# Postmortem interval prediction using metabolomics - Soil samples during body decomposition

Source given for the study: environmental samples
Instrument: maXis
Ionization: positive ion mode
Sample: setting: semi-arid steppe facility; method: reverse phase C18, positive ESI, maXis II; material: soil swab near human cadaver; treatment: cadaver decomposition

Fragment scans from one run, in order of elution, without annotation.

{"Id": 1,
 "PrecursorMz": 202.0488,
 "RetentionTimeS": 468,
 "ions": [[201.9754,14],[202.0199,30],[202.0541,100]]}

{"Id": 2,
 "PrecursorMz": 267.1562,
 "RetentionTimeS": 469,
 "ions": [[249.1543,10],[267.1566,100]]}

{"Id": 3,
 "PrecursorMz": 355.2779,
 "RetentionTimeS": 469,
 "ions": [[75.0212,16],[167.1356,13],[185.1007,10],[200.1499,10],[215.0341,4],[222.0644,9],[229.1309,14],[269.2519,13],[331.3001,35],[331.3942,14],[332.3111,17],[333.2786,17],[337.2601,12],[337.3118,14],[349.2127,12],[353.0243,13],[353.2671,4],[355.2802,100]]}

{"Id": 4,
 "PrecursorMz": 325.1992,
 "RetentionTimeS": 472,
 "ions": [[97.0720,8],[97.1071,12],[125.0602,9],[153.1332,10],[157.0829,10],[163.1404,8],[165.1294,8],[244.1999,10],[247.2339,6],[248.2283,2],[265.2221,9],[265.2581,15],[273.2503,7],[282.9900,3],[283.2670,9],[286.8369,5],[293.2133,11],[307.2725,10],[307.2968,7],[323.1863,16],[323.2675,8],[325.2008,100]]}

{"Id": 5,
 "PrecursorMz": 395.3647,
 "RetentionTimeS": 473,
 "ions": [[95.0510,5],[95.0885,5],[105.0668,7],[111.0515,5],[119.0749,4],[147.1157,5],[159.1059,8],[161.1299,5],[177.1560,5],[183.1643,5],[185.1168,5],[187.1422,7],[201.1727,6],[213.1586,8],[229.1929,7],[242.1980,5],[243.2123,9],[255.2131,8],[294.2025,5],[311.2772,5],[315.3087,5],[395.3661,100]]}

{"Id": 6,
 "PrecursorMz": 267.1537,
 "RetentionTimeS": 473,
 "ions": [[163.1051,15],[248.2290,14],[249.1397,14],[265.1363,12],[267.1544,100]]}

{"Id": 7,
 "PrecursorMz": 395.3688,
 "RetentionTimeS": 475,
 "ions": [[95.0861,13],[123.0960,12],[145.1013,13],[151.1508,19],[157.1007,14],[171.0924,13],[201.1566,17],[201.1730,21],[229.1893,13],[235.1425,14],[247.1322,26],[252.1252,17],[266.1952,15],[270.2140,17],[271.2389,12],[283.2361,16],[297.2576,16],[334.2498,13],[336.2640,16],[338.3023,13],[393.3360,14],[395.3637,100]]}

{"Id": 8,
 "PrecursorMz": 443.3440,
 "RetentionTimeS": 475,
 "ions": [[93.0731,58],[95.0832,40],[100.1140,42],[111.0785,43],[149.0970,56],[170.0885,43],[173.1329,47],[179.1767,47],[192.1789,51],[213.1659,51],[229.9956,41],[233.0877,67],[255.2009,49],[287.2022,41],[315.3245,45],[381.3586,51],[399.3708,58],[409.3424,92],[425.3810,84],[426.3457,46],[427.3351,100],[441.3673,73]]}

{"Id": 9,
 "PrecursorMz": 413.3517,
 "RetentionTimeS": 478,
 "ions": [[95.0808,29],[105.0666,18],[119.0852,20],[159.1206,18],[161.1329,19],[163.1341,26],[183.1127,27],[256.2133,19],[265.1932,21],[271.2026,22],[271.2396,28],[275.2751,28],[291.1468,18],[295.2101,19],[335.1983,19],[339.2170,21],[393.3437,18],[395.3531,31],[397.3057,19],[397.3468,24],[411.3429,20],[413.3461,100]]}

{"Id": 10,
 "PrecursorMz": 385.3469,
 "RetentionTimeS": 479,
 "ions": [[114.0864,15],[120.0914,18],[135.0954,17],[135.1141,19],[161.1189,17],[163.1165,20],[173.1415,16],[177.1306,31],[200.1595,17],[203.1867,14],[204.0380,15],[209.1124,15],[221.2068,17],[333.3966,16],[367.2899,20],[367.3227,52],[368.2152,15],[368.3419,14],[383.2604,18],[383.3096,27],[383.3632,52],[385.3514,100]]}

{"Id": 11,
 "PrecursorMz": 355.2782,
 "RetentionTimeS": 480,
 "ions": [[95.0854,11],[109.0667,9],[131.0917,20],[143.1084,10],[177.1714,9],[183.1029,7],[187.1104,9],[221.2293,6],[243.1366,6],[279.2272,12],[280.2023,12],[303.2665,7],[313.3046,12],[319.2308,9],[328.2651,8],[331.3090,20],[332.3132,18],[339.2947,10],[353.1978,10],[353.2242,8],[353.2813,6],[355.2827,100]]}

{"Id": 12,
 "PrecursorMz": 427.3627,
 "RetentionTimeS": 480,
 "ions": [[114.0959,29],[121.0627,26],[146.1102,27],[147.1213,31],[153.1349,28],[161.1434,26],[172.0912,31],[179.1768,30],[203.1703,26],[207.1324,44],[209.1302,27],[224.0782,34],[233.2309,28],[241.1955,30],[311.2900,28],[391.3373,30],[407.3827,25],[409.3322,34],[411.3564,66],[425.2709,40],[425.3373,31],[425.3800,100]]}

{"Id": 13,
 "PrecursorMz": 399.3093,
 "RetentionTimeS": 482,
 "ions": [[95.0488,26],[113.0611,29],[123.0841,12],[157.0919,35],[159.0675,26],[173.0750,19],[190.1519,17],[199.1207,20],[213.1362,22],[213.1534,18],[216.1782,32],[217.1480,28],[237.1603,13],[337.1058,31],[365.3276,30],[380.3101,14],[381.2825,17],[381.3157,12],[383.3231,35],[397.2596,15],[397.3308,19],[399.3129,100]]}

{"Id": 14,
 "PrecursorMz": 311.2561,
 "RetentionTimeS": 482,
 "ions": [[111.1164,91],[125.0999,57],[127.0373,62],[151.1147,78],[170.1953,65],[171.1085,60],[177.1281,97],[187.1407,65],[210.1528,63],[239.2287,68],[275.2650,85],[291.1598,89],[293.1598,54],[309.0891,54],[309.3331,100]]}

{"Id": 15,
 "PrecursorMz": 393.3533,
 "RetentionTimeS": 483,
 "ions": [[83.0845,20],[95.0834,21],[107.0871,25],[133.1059,25],[145.1029,40],[151.0427,16],[151.1364,21],[157.0942,24],[159.1166,39],[170.1095,22],[185.1082,20],[201.1646,29],[205.1888,23],[213.1654,18],[227.1951,21],[245.2253,24],[253.1887,19],[267.2116,19],[269.1367,23],[281.2191,18],[295.2184,30],[393.3541,100]]}

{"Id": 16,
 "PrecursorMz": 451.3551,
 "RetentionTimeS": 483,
 "ions": [[108.0947,52],[111.0456,54],[142.1064,56],[151.1328,59],[161.1387,45],[165.0948,49],[189.1640,70],[201.1577,99],[203.1723,41],[213.1521,42],[215.1760,48],[218.1982,56],[239.1185,41],[239.1467,46],[241.1937,42],[243.2018,53],[299.2067,54],[301.2125,52],[335.2830,45],[391.3387,100],[449.3174,84],[449.3703,67]]}

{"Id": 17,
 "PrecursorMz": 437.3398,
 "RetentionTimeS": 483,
 "ions": [[93.0739,2],[138.1265,2],[143.1154,2],[157.1218,2],[164.9447,2],[171.0968,2],[201.1529,2],[203.1644,3],[213.1398,2],[215.1433,3],[231.1363,3],[245.1925,2],[252.1301,3],[377.3266,4],[417.2559,2],[419.3433,3],[420.3586,3],[421.3597,4],[435.0034,2],[435.2387,3],[435.3346,3],[437.3416,100]]}

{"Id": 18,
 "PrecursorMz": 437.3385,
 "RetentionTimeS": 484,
 "ions": [[91.0565,4],[121.0983,3],[149.1375,3],[173.1364,3],[189.1463,3],[217.2015,3],[221.1517,3],[227.1818,4],[233.1373,4],[267.1639,4],[271.2105,4],[273.1722,4],[314.0688,4],[327.1699,4],[363.2136,3],[418.3847,3],[419.3400,4],[420.3374,3],[421.3626,3],[435.3029,4],[435.3508,6],[437.3411,100]]}

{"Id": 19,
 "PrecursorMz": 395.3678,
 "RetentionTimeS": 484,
 "ions": [[85.1030,18],[97.0929,15],[107.0893,36],[109.0938,18],[133.1062,13],[137.1358,30],[147.1130,14],[159.1186,26],[209.1336,22],[225.1644,15],[233.2317,14],[241.1834,15],[254.1922,23],[271.2028,17],[295.2540,14],[298.2491,14],[311.2451,16],[377.3283,21],[393.2728,22],[393.3057,25],[393.3538,55],[395.3689,100]]}

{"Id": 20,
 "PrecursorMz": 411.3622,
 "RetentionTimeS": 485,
 "ions": [[97.0638,30],[97.1004,37],[121.0998,40],[161.1337,40],[201.1667,40],[204.1800,31],[205.1978,29],[217.1682,32],[225.1585,31],[227.1356,32],[237.1655,33],[250.1980,36],[257.1908,32],[263.2404,32],[318.2668,37],[324.2609,34],[392.3524,30],[393.3416,55],[395.3680,86],[409.3200,45],[409.3629,31],[411.3670,100]]}

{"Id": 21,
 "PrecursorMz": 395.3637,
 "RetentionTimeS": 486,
 "ions": [[95.0528,25],[105.0694,44],[107.0834,24],[119.0848,22],[145.1097,25],[157.0967,45],[159.1136,23],[163.1350,24],[165.1619,43],[199.1440,23],[213.1709,49],[243.2174,39],[247.2400,26],[325.2651,27],[326.2573,22],[337.1202,31],[338.3407,25],[379.3242,31],[380.2953,24],[393.3064,33],[393.3354,32],[395.3689,100]]}

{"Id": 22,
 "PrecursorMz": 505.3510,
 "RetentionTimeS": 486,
 "ions": [[135.1207,12],[165.1104,13],[175.1057,13],[181.0290,16],[221.1195,20],[225.1564,16],[233.0810,18],[259.0923,15],[290.1709,13],[299.2371,12],[314.2615,14],[345.2356,18],[395.2238,13],[461.3304,13],[463.3261,27],[463.3615,32],[464.3608,16],[481.3515,18],[482.3784,13],[486.4712,16],[503.3709,30],[505.3440,100]]}

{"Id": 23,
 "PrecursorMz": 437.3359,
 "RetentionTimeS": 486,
 "ions": [[141.1227,10],[153.0454,11],[154.0003,11],[157.0993,14],[159.0388,13],[173.1368,15],[190.1643,12],[191.1804,17],[203.1386,12],[209.1309,10],[213.1641,10],[233.1920,9],[250.1716,10],[285.2578,10],[293.0745,10],[340.3188,10],[412.0605,15],[418.3227,9],[419.3115,9],[420.3480,12],[421.3715,18],[437.3368,100]]}

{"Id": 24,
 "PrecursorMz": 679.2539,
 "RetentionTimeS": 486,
 "ions": [[117.0943,4],[291.1916,3],[337.0285,4],[337.1057,64],[338.1094,14],[339.1126,4],[365.0545,9],[365.1376,100],[366.1339,21],[367.1339,5],[583.4171,3],[677.4577,3]]}

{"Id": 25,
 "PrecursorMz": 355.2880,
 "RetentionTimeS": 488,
 "ions": [[95.0867,36],[123.1138,46],[140.1148,19],[175.0749,39],[184.1604,39],[188.1469,43],[195.1455,74],[215.1255,31],[247.2122,29],[274.2258,49],[281.2217,44],[312.3403,34],[329.9403,29],[331.3021,100],[331.3466,33],[332.2902,53],[336.3228,33],[339.1684,56],[353.1001,63],[353.2556,54],[353.3070,44],[353.3300,40]]}

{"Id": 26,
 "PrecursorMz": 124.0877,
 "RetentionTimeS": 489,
 "ions": [[123.0819,5],[124.0339,4],[124.0869,100]]}

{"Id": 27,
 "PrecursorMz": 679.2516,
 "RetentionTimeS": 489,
 "ions": [[165.1213,3],[175.1311,5],[186.1363,5],[233.0676,4],[233.1721,4],[297.3026,3],[336.9972,4],[337.1054,55],[338.1090,13],[365.0041,3],[365.1385,100],[366.1400,21],[367.1461,5],[563.3748,4],[676.4913,6],[677.4299,4],[677.4769,4]]}

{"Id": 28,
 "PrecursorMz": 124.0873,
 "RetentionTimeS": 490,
 "ions": [[116.9775,5],[124.0858,100]]}

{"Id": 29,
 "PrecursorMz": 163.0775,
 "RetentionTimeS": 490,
 "ions": [[83.0536,5],[105.0315,23],[163.0760,100]]}

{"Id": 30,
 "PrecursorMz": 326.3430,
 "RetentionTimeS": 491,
 "ions": [[97.0886,7],[158.1014,1],[162.0851,4],[235.9960,2],[256.2181,5],[256.2567,12],[257.2705,4],[269.1288,7],[285.2388,6],[285.2660,5],[285.2942,8],[309.1870,3],[326.3396,100]]}

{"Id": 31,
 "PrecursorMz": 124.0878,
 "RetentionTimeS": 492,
 "ions": [[115.8479,4],[124.0879,100]]}

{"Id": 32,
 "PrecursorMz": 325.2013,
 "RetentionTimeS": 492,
 "ions": [[191.1872,4],[243.1571,5],[247.2092,7],[256.2639,11],[275.2608,5],[323.2136,5],[325.1988,100]]}

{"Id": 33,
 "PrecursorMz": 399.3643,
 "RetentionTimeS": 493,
 "ions": [[95.0867,48],[111.1119,51],[142.1723,52],[151.1505,70],[159.1107,58],[162.1336,46],[163.0537,54],[173.1397,100],[175.1132,54],[175.1456,50],[177.1147,98],[201.1640,91],[206.1536,52],[211.1431,64],[227.1871,60],[261.2500,57],[267.1945,57],[329.3236,56],[381.3437,99],[383.2977,53],[383.3341,54],[397.3255,97]]}

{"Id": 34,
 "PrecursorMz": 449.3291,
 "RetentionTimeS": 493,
 "ions": [[159.1158,6],[180.1115,7],[187.1570,5],[204.1709,5],[230.1022,6],[261.1736,5],[281.2149,5],[310.2720,5],[320.2587,6],[335.1825,5],[337.2954,5],[391.1788,5],[397.3446,5],[407.3146,5],[411.3580,9],[412.3564,11],[429.3443,7],[433.3867,8],[447.2381,6],[447.2939,19],[447.3860,20],[449.3298,100]]}

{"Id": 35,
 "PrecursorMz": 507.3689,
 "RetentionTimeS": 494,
 "ions": [[105.0470,55],[195.0884,74],[206.1369,81],[226.1790,57],[227.1028,45],[240.2577,81],[245.1466,57],[252.1187,72],[263.2399,71],[287.2353,46],[289.1624,47],[293.2099,81],[295.2789,46],[337.0939,54],[355.2524,75],[365.1451,58],[378.2253,54],[465.1823,48],[467.3554,51],[472.4164,71],[504.3390,48],[505.3531,100]]}

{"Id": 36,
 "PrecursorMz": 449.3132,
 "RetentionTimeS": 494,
 "ions": [[83.0880,23],[109.1104,32],[165.0848,18],[167.0752,30],[183.0628,20],[187.1360,32],[201.1745,43],[299.2143,16],[317.2484,16],[349.2309,26],[383.3506,21],[404.3453,19],[405.2372,18],[409.3090,25],[417.2089,17],[428.3537,19],[429.3755,20],[432.3676,23],[434.3632,45],[447.2342,17],[447.2579,30],[447.3034,100]]}

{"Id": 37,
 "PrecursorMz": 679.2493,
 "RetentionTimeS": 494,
 "ions": [[93.0408,4],[178.0934,5],[200.1029,6],[251.1914,5],[267.1724,5],[315.1384,4],[337.1029,38],[338.1110,20],[347.2573,4],[365.0903,16],[365.1356,100],[365.2724,5],[366.1400,20],[367.1436,9],[373.1745,5],[433.2254,5],[535.3987,5],[631.5172,4],[676.4601,6],[677.3467,6],[677.4192,7],[677.4799,7]]}

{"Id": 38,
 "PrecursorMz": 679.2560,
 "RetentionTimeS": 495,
 "ions": [[111.0622,5],[130.1067,5],[159.1189,5],[181.0497,5],[209.1108,4],[233.1304,5],[253.0990,4],[278.2237,5],[337.0333,4],[337.0624,11],[337.1048,47],[338.1030,8],[340.1985,6],[365.1363,100],[366.1072,8],[366.1366,19],[367.0623,5],[367.1452,6],[395.2416,5],[479.2014,5],[507.3671,6],[677.4834,8]]}

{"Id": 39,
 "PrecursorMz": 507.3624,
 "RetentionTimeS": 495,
 "ions": [[179.1000,8],[181.0843,12],[189.1310,15],[195.0982,7],[213.1709,8],[220.1991,11],[226.1415,8],[229.1276,9],[229.1477,9],[245.1786,9],[251.1280,10],[267.1378,10],[295.2540,9],[303.2448,8],[314.2797,8],[335.1608,6],[349.2913,7],[363.2668,6],[468.3434,6],[505.3508,11],[505.3855,11],[507.3631,100]]}

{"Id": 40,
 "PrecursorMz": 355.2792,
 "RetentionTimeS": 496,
 "ions": [[140.1109,33],[167.1011,37],[168.0825,31],[197.1069,48],[290.1804,29],[294.2839,52],[299.2520,56],[300.2508,38],[331.2420,13],[331.2979,100],[332.3074,40],[335.3384,29],[340.2430,31],[353.1245,38],[353.1861,42],[353.2813,34],[353.3449,94]]}

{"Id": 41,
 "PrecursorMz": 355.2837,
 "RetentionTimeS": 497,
 "ions": [[117.0603,15],[127.1235,14],[169.1183,12],[170.1577,11],[189.9374,11],[222.0197,9],[233.0610,8],[270.2240,10],[281.2256,8],[314.2911,6],[332.2654,18],[333.0677,11],[352.3693,7],[353.2557,6],[353.2949,12],[353.3594,55],[355.2857,100]]}

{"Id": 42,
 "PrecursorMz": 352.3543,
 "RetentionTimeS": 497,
 "ions": [[88.1180,34],[98.9749,23],[170.1402,42],[184.1136,20],[184.1721,100],[189.1086,34],[191.1715,41],[198.1876,29],[199.1049,37],[223.2113,28],[226.2240,37],[254.2392,25],[258.1716,7],[265.2469,31],[273.2523,30],[282.2565,41],[296.2221,28],[310.3248,33],[331.2910,60],[350.2809,33]]}

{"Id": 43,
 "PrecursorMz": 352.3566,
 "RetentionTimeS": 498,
 "ions": [[88.1167,11],[114.0940,2],[170.1501,6],[172.1590,8],[212.2018,10],[221.9962,6],[234.1576,7],[243.1323,6],[265.2469,4],[311.3107,6],[312.3001,10],[331.2188,5],[331.3055,3],[349.0309,4],[350.2343,6],[352.3539,100]]}

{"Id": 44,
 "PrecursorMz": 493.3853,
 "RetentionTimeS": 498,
 "ions": [[109.1033,26],[152.0885,18],[165.1685,14],[180.1014,24],[189.1648,14],[207.0893,18],[209.1010,14],[235.1241,35],[236.1289,14],[262.1750,19],[295.2235,18],[320.1882,11],[321.2149,15],[343.0103,14],[365.2115,22],[454.2824,17],[476.3882,13],[477.3477,16],[490.3691,15],[491.2458,11],[491.3163,33],[491.3749,100]]}

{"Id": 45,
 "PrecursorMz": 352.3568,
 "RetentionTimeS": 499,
 "ions": [[171.1565,23],[206.2069,12],[265.2229,6],[272.2440,15],[313.3057,11],[331.3031,13],[332.3036,8],[333.2053,15],[334.2121,9],[336.0703,9],[350.1384,13],[352.3518,100]]}

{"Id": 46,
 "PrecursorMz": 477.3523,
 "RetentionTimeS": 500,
 "ions": [[110.1071,4],[153.0768,3],[156.0662,2],[159.1024,3],[195.0591,3],[217.1292,3],[232.2125,4],[249.1950,3],[279.2315,4],[285.2730,2],[309.2413,3],[309.2815,3],[318.2090,3],[328.0739,2],[337.0930,2],[337.2215,3],[439.3457,3],[459.3140,3],[474.2695,5],[475.3524,5],[475.4235,3],[477.3514,100]]}

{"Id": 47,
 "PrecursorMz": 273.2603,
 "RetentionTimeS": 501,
 "ions": [[95.0845,25],[159.1041,22],[163.1499,100],[164.1144,21],[229.0774,5],[254.2406,19],[271.2711,14]]}

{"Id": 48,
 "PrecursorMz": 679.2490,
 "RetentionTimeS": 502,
 "ions": [[99.0786,4],[117.0972,4],[147.1120,4],[190.1293,4],[235.1789,4],[337.1024,47],[338.1047,18],[353.1656,4],[365.0477,13],[365.1294,100],[366.1418,25],[367.1300,5],[489.3081,7],[507.3851,5],[537.4598,4],[576.3769,4],[603.4388,4],[675.5095,5],[676.4374,5],[677.3467,6],[677.3925,7],[677.4615,6]]}

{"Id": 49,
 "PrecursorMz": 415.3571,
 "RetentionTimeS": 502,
 "ions": [[95.0815,3],[119.0882,7],[159.1269,5],[161.0869,3],[173.1039,3],[173.1271,3],[175.1129,4],[187.1468,3],[201.1358,5],[211.1457,5],[213.1600,3],[215.1456,3],[224.1210,3],[379.3375,4],[395.3681,4],[397.3322,5],[398.3381,3],[413.2199,10],[413.2630,41],[413.3421,6],[413.3803,5],[415.3558,100]]}

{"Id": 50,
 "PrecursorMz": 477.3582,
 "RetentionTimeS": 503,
 "ions": [[95.0918,12],[102.0561,12],[132.0990,10],[197.1544,7],[219.0733,8],[223.1682,13],[225.0824,7],[233.1114,8],[233.2131,11],[249.0522,8],[259.1275,7],[285.1875,10],[295.2059,11],[371.1044,7],[415.3427,7],[423.2978,8],[455.3320,10],[474.3516,7],[475.2253,9],[475.3364,8],[475.3574,9],[477.3651,100]]}

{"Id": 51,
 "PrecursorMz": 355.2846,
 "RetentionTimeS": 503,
 "ions": [[95.0854,70],[123.0817,53],[169.1523,40],[170.1572,23],[177.1630,50],[215.1130,16],[219.2210,62],[222.0180,21],[230.1227,33],[312.3325,38],[338.2900,100],[339.3245,25],[353.1996,27],[353.2761,42]]}

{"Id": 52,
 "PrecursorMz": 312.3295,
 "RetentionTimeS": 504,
 "ions": [[149.0711,100],[213.1119,92],[265.8842,53],[276.2723,66],[292.1295,47],[293.1899,66]]}

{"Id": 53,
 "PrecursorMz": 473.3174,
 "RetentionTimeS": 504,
 "ions": [[109.0923,14],[130.0607,10],[153.0864,8],[213.1361,12],[229.0977,14],[249.0646,57],[305.1336,23],[306.1413,11],[315.2212,11],[332.2852,9],[339.2474,8],[339.2913,10],[361.1189,16],[361.1917,93],[362.1950,23],[364.8564,8],[417.2527,36],[432.1332,14],[453.2941,10],[471.2999,10],[471.3666,10],[473.3165,100]]}

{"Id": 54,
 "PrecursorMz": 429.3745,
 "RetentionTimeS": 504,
 "ions": [[91.0492,12],[109.1009,9],[133.1026,11],[135.1093,7],[147.1122,12],[151.1349,8],[157.1045,9],[161.1298,8],[163.1099,8],[163.1518,11],[164.0989,9],[179.1037,7],[193.1574,9],[241.2113,9],[271.2003,10],[309.1005,8],[410.3665,12],[411.2946,17],[412.3900,15],[427.2563,11],[427.3508,26],[429.3788,100]]}

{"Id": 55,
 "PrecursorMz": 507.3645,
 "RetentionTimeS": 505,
 "ions": [[177.1242,15],[179.0982,19],[225.1172,11],[250.1544,16],[275.2070,10],[291.1987,15],[297.2852,17],[379.2765,16],[393.3065,15],[393.3669,12],[427.2757,10],[452.2762,10],[464.3297,13],[467.3477,10],[482.3946,10],[483.3507,14],[489.3926,13],[491.0999,11],[492.3584,11],[504.3566,5],[505.3736,30],[507.3652,100]]}

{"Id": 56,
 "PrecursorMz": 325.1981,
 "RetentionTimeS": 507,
 "ions": [[126.1264,7],[212.9850,6],[325.1976,100]]}

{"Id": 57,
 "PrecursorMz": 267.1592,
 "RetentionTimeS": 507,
 "ions": [[105.8471,6],[133.9739,12],[244.2708,6],[267.1631,100]]}

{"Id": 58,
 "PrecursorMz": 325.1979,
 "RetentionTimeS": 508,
 "ions": [[125.0864,12],[135.0917,11],[159.1136,10],[177.1077,12],[227.2048,7],[307.2537,10],[325.2012,100]]}

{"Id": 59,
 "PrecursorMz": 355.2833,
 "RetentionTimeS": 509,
 "ions": [[111.1204,9],[125.0903,9],[187.1108,8],[199.2185,4],[206.2089,10],[207.2155,9],[219.1210,6],[244.2117,12],[273.2216,7],[331.8563,7],[353.1960,10],[353.2735,8],[353.3113,8],[355.2821,100]]}

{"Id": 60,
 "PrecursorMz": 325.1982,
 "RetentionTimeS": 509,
 "ions": [[213.0536,94],[241.0308,100],[256.2537,93],[261.8940,43],[266.2610,60],[267.1682,76],[270.1289,21],[308.1944,60],[323.3059,63]]}

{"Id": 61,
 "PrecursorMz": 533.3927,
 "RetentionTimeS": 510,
 "ions": [[99.0446,44],[141.1397,37],[147.0377,36],[151.1083,28],[221.1218,42],[244.0623,27],[249.1392,53],[287.1541,30],[311.1303,29],[326.2830,27],[352.0749,35],[412.3527,54],[415.7366,32],[423.3226,31],[423.3560,27],[467.3753,25],[485.3343,25],[493.3595,41],[497.3355,27],[517.4460,47],[531.3132,54],[531.3868,100]]}

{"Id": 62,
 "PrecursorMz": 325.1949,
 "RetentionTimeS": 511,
 "ions": [[165.0878,10],[197.1367,7],[256.2626,14],[270.1089,13],[323.2159,10],[325.1944,100]]}

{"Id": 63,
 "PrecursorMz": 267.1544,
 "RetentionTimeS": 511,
 "ions": [[97.0901,100],[209.1190,75],[265.2558,38]]}
